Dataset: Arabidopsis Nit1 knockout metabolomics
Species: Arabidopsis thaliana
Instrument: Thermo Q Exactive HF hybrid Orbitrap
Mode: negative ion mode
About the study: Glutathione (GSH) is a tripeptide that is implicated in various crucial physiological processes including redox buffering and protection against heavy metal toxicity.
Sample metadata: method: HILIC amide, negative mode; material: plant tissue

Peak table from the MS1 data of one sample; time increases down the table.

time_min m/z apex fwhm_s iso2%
1.58 139.050 6.8e5 3 -
1.58 151.039 3.9e5 5 -
1.58 331.010 3.5e5 4 15
1.58 303.991 3.3e5 4 43
1.58 338.038 3.0e5 4 -
1.60 161.045 1.0e6 3 -
1.60 197.022 2.7e5 3 -
1.61 61.987 3.1e6 5 -
1.61 164.020 2.3e6 3 9
1.61 205.035 1.2e6 24 2
1.61 72.992 1.0e6 3 -
1.61 100.003 7.1e5 3 -
1.61 197.807 6.9e5 11 -
1.61 195.810 5.7e5 11 -
1.61 199.805 3.3e5 11 -
1.62 115.003 3.5e6 5 -
1.62 129.018 2.0e6 5 -
1.63 83.024 1.0e6 6 23
1.63 226.003 3.1e6 4 14
1.63 184.061 2.7e6 3 -
1.63 82.953 6.3e5 3 -
1.63 288.999 3.9e5 3 12
1.64 129.018 2.5e6 3 1
1.64 235.997 6.1e5 8 31
1.64 186.113 5.1e5 22 -
1.64 133.013 4.6e5 4 -
1.64 89.023 4.4e5 10 -
1.65 134.864 1.8e6 2 -
1.65 71.013 8.8e5 16 -
1.66 196.025 6.1e5 2 -
1.67 167.836 5.5e5 5 -
1.67 73.028 4.4e5 2 -
1.67 180.923 9.3e5 3 67
1.67 108.934 6.3e5 2 -
1.67 123.901 3.4e5 2 -
1.67 124.039 2.7e5 6 -
1.68 136.862 3.4e6 3 -
1.68 232.764 2.0e6 2 -
1.68 159.065 1.5e6 2 -
1.68 98.906 1.4e6 2 -
1.68 234.761 1.3e6 2 -
1.68 230.766 1.1e6 2 -
1.68 223.798 6.0e5 2 -
1.68 100.904 4.8e5 2 -
1.68 155.873 4.8e5 4 -
1.68 236.759 4.6e5 2 -
1.68 138.859 4.4e5 3 -
1.68 221.800 4.2e5 2 -
1.68 189.837 3.6e5 2 -
1.68 159.886 3.6e5 2 -
1.68 64.944 3.3e5 2 -
1.68 225.796 3.1e5 2 -
1.68 110.933 3.1e5 2 -
1.68 212.902 2.8e5 2 -
1.68 89.940 2.8e5 2 -
1.68 234.934 2.6e5 2 -
1.68 187.839 2.6e5 2 -
1.69 175.024 1.8e6 6 1
1.69 169.833 6.3e5 4 -
1.69 171.831 3.3e5 4 -
1.69 157.871 2.9e5 4 -
1.70 93.045 3.4e5 5 -
1.71 61.987 3.1e6 3 -
1.71 137.035 2.8e6 5 -
1.71 267.028 6.2e5 4 29
1.72 61.987 3.4e6 2 -
1.72 211.988 2.2e6 3 13
1.72 129.018 1.2e6 4 -
1.72 112.984 8.8e5 9 -
1.72 116.927 6.1e5 6 -
1.72 101.023 4.6e5 3 -
1.72 274.984 3.4e5 3 -
1.73 207.051 1.4e6 5 2
1.73 152.034 4.4e5 10 -
1.74 197.022 3.3e5 12 -
1.75 115.920 5.0e5 2 -
1.76 171.011 4.8e5 7 -
1.76 260.057 4.7e5 4 -
1.76 356.055 2.5e5 5 -
1.77 103.039 2.2e6 3 -
1.77 383.074 2.8e5 5 -
1.78 61.987 3.8e6 6 -
1.78 100.932 2.2e6 16 -
1.78 128.034 2.0e6 11 -
1.78 320.078 8.6e5 5 -
1.78 99.008 6.9e5 8 -
1.78 144.922 6.5e5 7 -
1.78 115.920 5.8e5 2 -
1.78 101.023 5.1e5 9 -
1.78 179.055 3.2e5 9 -
1.78 101.933 2.6e5 17 -
1.79 389.125 6.4e5 5 -
1.79 199.804 4.7e5 15 -
1.79 306.095 3.2e5 3 -
1.79 296.066 2.8e5 3 -
1.79 279.051 2.7e5 4 -
1.79 208.985 6.0e5 14 -
1.80 197.807 9.7e5 15 -
1.80 323.135 9.5e5 4 -
1.80 313.106 4.0e5 4 27
1.81 171.066 3.9e5 4 -
1.82 115.920 4.8e5 20 -
1.83 142.998 7.4e5 12 -
1.83 116.927 5.5e5 6 -
1.83 110.957 3.7e5 2 -
1.83 227.033 1.4e6 11 31
1.85 237.061 1.8e6 11 -
1.85 165.018 1.0e6 3 -
1.85 195.810 8.4e5 15 -
1.85 110.957 6.7e5 2 -
1.85 160.841 6.3e5 14 -
1.85 144.922 5.2e5 15 -
1.86 129.018 1.7e6 7 -
1.86 223.036 1.6e6 5 -
1.86 219.014 1.3e6 31 -
1.86 159.029 1.0e6 8 -
1.86 191.056 9.9e5 8 -
1.86 110.975 8.1e5 2 -
1.86 99.008 7.6e5 7 -
1.86 162.838 6.0e5 14 32
1.86 111.008 5.4e5 11 -
1.86 127.003 4.9e5 22 -
1.86 255.822 4.4e5 14 -
1.86 257.819 4.2e5 14 -
1.86 121.028 2.9e5 10 -
1.86 141.018 2.7e5 10 -
1.86 128.958 2.6e5 15 -
1.87 241.012 2.8e5 12 28
1.89 61.987 3.9e6 3 -
1.89 128.034 1.9e6 6 -
1.89 165.018 1.0e6 5 -
1.89 166.050 3.3e5 11 -
1.89 195.033 2.8e5 2 -
1.89 112.987 2.6e5 5 -
1.90 551.178 5.4e5 7 -
1.92 183.006 2.6e6 3 31
1.92 110.975 2.2e6 4 -
1.92 147.029 3.3e6 4 1
1.92 193.035 3.2e6 6 2
1.92 299.090 9.1e5 3 32
1.92 591.173 6.5e5 3 8
1.92 89.023 3.6e5 16 -
1.92 243.124 3.2e5 3 -
1.92 789.263 2.7e5 5 15
1.93 309.119 3.3e6 3 3
1.93 415.198 3.6e5 3 -
1.93 219.087 3.4e5 3 -
1.94 187.860 8.6e5 2 -
1.94 189.857 5.9e5 2 -
1.96 214.880 2.1e6 5 31
1.96 326.109 1.3e6 4 2
1.96 168.886 3.1e5 3 -
1.97 294.047 5.1e5 6 -
1.97 134.894 3.3e5 9 -
1.98 221.874 5.4e5 8 -
1.98 301.120 4.2e5 5 -
2.00 128.034 1.8e6 2 -
2.00 210.025 1.5e6 8 -
2.00 364.115 1.0e6 5 -
2.00 460.074 4.7e5 8 -
2.00 248.922 4.7e5 10 -
2.00 444.079 3.0e5 5 -
2.01 254.015 5.6e5 16 -
2.01 223.872 3.1e5 6 -
2.02 236.005 7.5e5 21 -
2.03 61.996 1.5e6 3 -
2.03 375.036 2.6e5 5 -
2.04 145.050 9.0e5 3 -
2.06 463.146 3.5e6 6 5
2.06 852.259 1.5e6 9 12
2.07 63.991 3.3e6 5 -
2.07 360.094 6.2e5 5 -
2.08 151.006 7.2e5 3 -
2.11 432.188 2.7e6 4 -
2.11 120.034 2.8e5 5 -
2.11 743.488 2.8e5 12 -
2.11 362.073 6.5e5 4 -
2.11 299.893 4.3e5 8 -
2.11 369.094 3.0e5 3 -
2.11 425.069 2.7e5 3 -
2.12 247.892 3.8e5 2 -
2.13 242.899 3.9e5 12 -
2.13 61.853 3.5e5 2 -
2.14 61.397 4.4e5 3 -
2.14 62.584 4.6e5 2 -
2.16 415.100 2.5e6 4 -
2.16 430.172 1.2e6 3 -
2.16 239.092 4.5e5 4 -
2.16 446.131 4.1e5 3 -
2.16 306.010 3.8e5 5 -
2.16 449.113 2.5e5 5 -
2.18 62.984 3.3e6 8 -
2.18 129.018 5.7e5 11 -
2.18 112.048 3.0e5 5 -
2.19 147.029 1.8e6 8 -
2.19 431.192 1.4e6 5 -
2.19 200.020 6.2e5 9 -
2.19 112.045 5.5e5 5 -
2.20 193.910 3.3e5 6 -
2.21 89.023 6.3e5 3 -
2.21 256.043 4.8e5 2 -
2.21 383.074 4.4e5 4 -
2.21 342.088 3.0e5 2 -
2.22 159.886 3.1e6 14 -
2.22 161.884 1.7e6 5 -
2.22 329.088 7.1e5 5 -
2.22 163.881 5.8e5 2 -
2.23 62.587 9.5e5 4 -
2.23 61.395 9.5e5 6 -
2.24 248.894 3.4e6 17 -
2.24 188.903 2.0e6 6 -
2.24 250.892 1.5e6 17 -
2.24 110.975 8.9e5 8 -
2.24 415.198 3.1e5 3 -
2.24 174.040 3.6e6 10 -
2.24 237.036 1.9e6 12 -
2.24 87.007 1.6e6 13 -
2.24 359.078 1.2e6 4 -
2.24 84.008 1.1e6 8 -
2.24 282.902 6.3e5 3 -
2.24 99.008 3.7e5 2 -
2.26 326.110 5.5e5 4 -
2.27 61.396 7.6e5 3 -
2.27 410.167 4.1e5 4 -
2.29 420.152 1.6e6 5 -
2.29 446.167 7.3e5 8 -
2.32 61.398 1.1e6 5 -
2.32 62.397 6.9e5 5 -
2.33 61.581 8.0e5 5 -
2.34 164.937 4.5e5 3 -
2.35 396.105 2.8e6 5 -
2.35 448.110 2.6e6 6 -
2.35 265.912 1.0e6 3 -
2.35 61.581 5.5e5 4 -
2.39 304.079 1.7e6 5 -
2.39 103.919 7.8e5 3 -
2.40 213.916 7.5e5 3 -
2.40 182.045 7.5e5 2 -
2.40 293.167 7.4e5 2 -
2.40 175.024 6.8e5 3 -
2.40 286.897 6.5e5 16 -
2.40 444.079 2.6e5 9 -
2.41 61.399 8.4e5 4 -
2.42 406.099 4.3e5 5 -
2.46 308.009 1.1e6 5 -
2.47 263.016 2.1e6 17 -
2.47 200.020 8.6e5 5 -
2.47 182.045 7.7e5 3 -
2.47 282.902 5.9e5 5 -
2.48 175.024 1.6e6 7 -
2.48 432.188 9.8e5 4 -
2.48 173.008 6.3e5 2 -
2.48 242.899 5.4e5 4 -
2.48 193.910 2.8e5 9 -
2.48 159.918 2.5e5 4 -
2.49 144.922 2.5e5 9 -
2.50 429.065 1.2e6 4 -
2.51 61.726 8.0e5 6 -
2.51 62.250 7.3e5 9 -
2.53 61.398 1.2e6 3 -
2.53 62.584 1.2e6 3 -
2.53 62.397 5.2e5 2 -
2.54 346.078 2.3e6 6 -
2.57 61.395 1.6e6 3 -
2.57 304.079 1.2e6 3 -
2.57 110.975 9.7e5 6 -
2.57 162.913 8.0e5 5 -
2.57 415.100 5.4e5 2 -
2.57 382.090 2.9e5 3 -
2.60 60.475 2.8e5 26 -
2.61 269.907 2.9e6 4 -
2.61 336.058 2.6e6 4 -
2.61 195.052 2.3e6 6 -
2.61 62.587 1.6e6 5 -
2.61 265.912 1.2e6 5 -
2.61 432.188 1.1e6 5 -
2.61 116.927 7.9e5 4 -
2.61 282.902 7.5e5 2 -
2.61 420.152 6.6e5 2 -
2.61 193.910 3.2e5 9 -
2.61 214.880 2.8e5 3 -
2.63 61.395 1.7e6 4 -
2.66 131.034 2.7e5 3 -
2.67 362.073 2.6e6 8 -
2.67 239.904 1.7e6 55 -
2.67 188.903 1.0e6 2 -
2.67 303.887 8.2e5 4 -
2.67 200.020 6.0e5 3 -
2.68 61.396 1.4e6 3 -
2.69 446.167 1.0e6 6 -
2.71 61.580 1.2e6 4 -
2.72 287.150 4.8e5 4 -
2.73 62.585 1.8e6 4 -
2.73 61.397 1.7e6 2 -
2.73 61.581 1.4e6 4 -
2.73 62.398 1.2e6 9 -
2.74 396.105 7.9e5 5 -
2.74 254.015 5.0e5 17 -
2.74 173.008 2.8e5 6 -
2.77 61.398 1.3e6 5 -
2.77 426.072 6.8e5 1 -
2.77 449.185 2.8e5 3 -
2.77 265.912 1.2e6 4 -
2.77 116.927 7.4e5 3 -
2.77 149.912 6.6e5 3 -
2.77 182.045 3.3e5 7 -
2.78 282.902 8.3e5 5 -
2.78 61.582 7.1e5 6 -
2.78 197.906 4.8e5 6 -
2.80 162.913 7.8e5 5 -
2.83 61.400 1.3e6 4 -
2.83 286.897 6.1e5 7 -
2.84 336.058 2.2e6 3 -
2.84 352.053 1.5e6 4 -
2.84 324.057 1.4e6 9 -
2.84 265.912 1.0e6 2 -
2.84 61.725 8.8e5 5 -
2.84 217.035 8.8e5 3 -
2.88 303.887 7.6e5 2 -
2.88 115.002 6.5e5 2 -
2.90 62.250 8.0e5 11 -
2.90 61.726 7.4e5 6 -
2.94 62.583 1.2e6 2 -
2.94 61.400 1.2e6 2 -
2.95 242.899 7.2e5 3 -
2.95 112.278 3.2e5 6 -
2.96 112.027 2.2e6 5 -
2.96 450.198 2.1e6 4 -
2.96 408.042 1.2e6 3 -
2.96 345.047 1.2e6 4 -
2.96 112.030 1.1e6 7 -
2.96 61.580 9.7e5 3 -
2.96 62.397 9.4e5 3 -
2.97 61.397 1.4e6 2 -
2.97 62.586 1.4e6 2 -
2.97 464.104 3.2e5 7 -
2.98 386.118 7.8e5 4 -
3.00 277.104 3.6e5 6 -
3.01 61.395 2.1e6 3 -
3.03 582.183 1.4e6 5 -
3.03 61.590 3.1e5 3 -
3.04 345.046 9.6e5 3 -
3.04 195.052 9.3e5 3 -
3.05 115.920 6.4e5 5 -
3.05 447.936 2.5e5 3 -
3.06 193.910 3.5e5 21 -
3.06 248.894 2.8e5 6 -
3.10 61.395 2.1e6 8 -
3.11 212.028 3.5e5 3 -
3.14 62.588 1.7e6 3 -
3.14 408.042 3.4e5 3 -
3.14 61.590 3.3e5 5 -
3.14 186.905 1.6e6 3 -
3.14 203.019 1.4e6 4 -
3.14 240.036 9.0e5 4 -
3.15 193.910 6.4e5 3 -
3.18 213.916 2.8e6 17 -
3.18 124.983 2.6e6 48 -
3.18 269.907 2.5e6 4 -
3.18 265.912 1.9e6 3 -
3.18 303.887 1.0e6 6 -
3.18 149.912 8.6e5 8 -
3.18 200.020 3.9e5 11 -
3.20 417.045 3.5e5 7 -
3.21 62.587 2.3e6 10 -
3.22 240.902 3.0e6 9 -
3.22 103.919 1.9e6 25 -
3.22 282.902 1.2e6 2 -
3.23 352.053 8.7e5 4 -
3.23 245.895 3.7e6 57 -
3.23 349.052 8.2e5 3 -
3.23 464.178 4.0e5 7 -
3.24 176.027 1.0e6 4 -
3.24 100.932 7.2e5 5 -
3.26 212.004 3.4e5 6 -
3.26 62.587 2.3e6 11 -
3.26 116.927 7.8e5 11 -
3.26 247.892 3.6e5 7 -
3.28 450.199 2.1e6 4 -
3.28 230.013 1.2e6 3 -
3.29 401.033 8.9e5 4 -
3.29 182.045 7.2e5 4 -
3.30 212.075 9.4e5 5 -
3.31 197.906 8.9e5 7 -
3.31 188.903 6.9e5 2 -
3.31 451.202 3.5e5 4 -
3.31 345.046 1.5e6 5 -
3.31 149.912 8.2e5 3 -
3.35 408.042 1.1e6 2 -
3.36 61.395 2.1e6 6 -
3.36 164.937 5.6e5 6 -
3.38 61.395 2.4e6 12 -
3.38 247.947 3.5e6 65 -
3.38 61.853 3.3e6 6 -
3.38 112.027 1.2e6 10 -
3.40 385.114 1.9e6 8 -
3.40 186.905 1.7e6 4 -
3.40 223.036 7.8e5 3 -
3.40 200.020 3.7e5 4 -
3.40 149.912 8.2e5 3 -
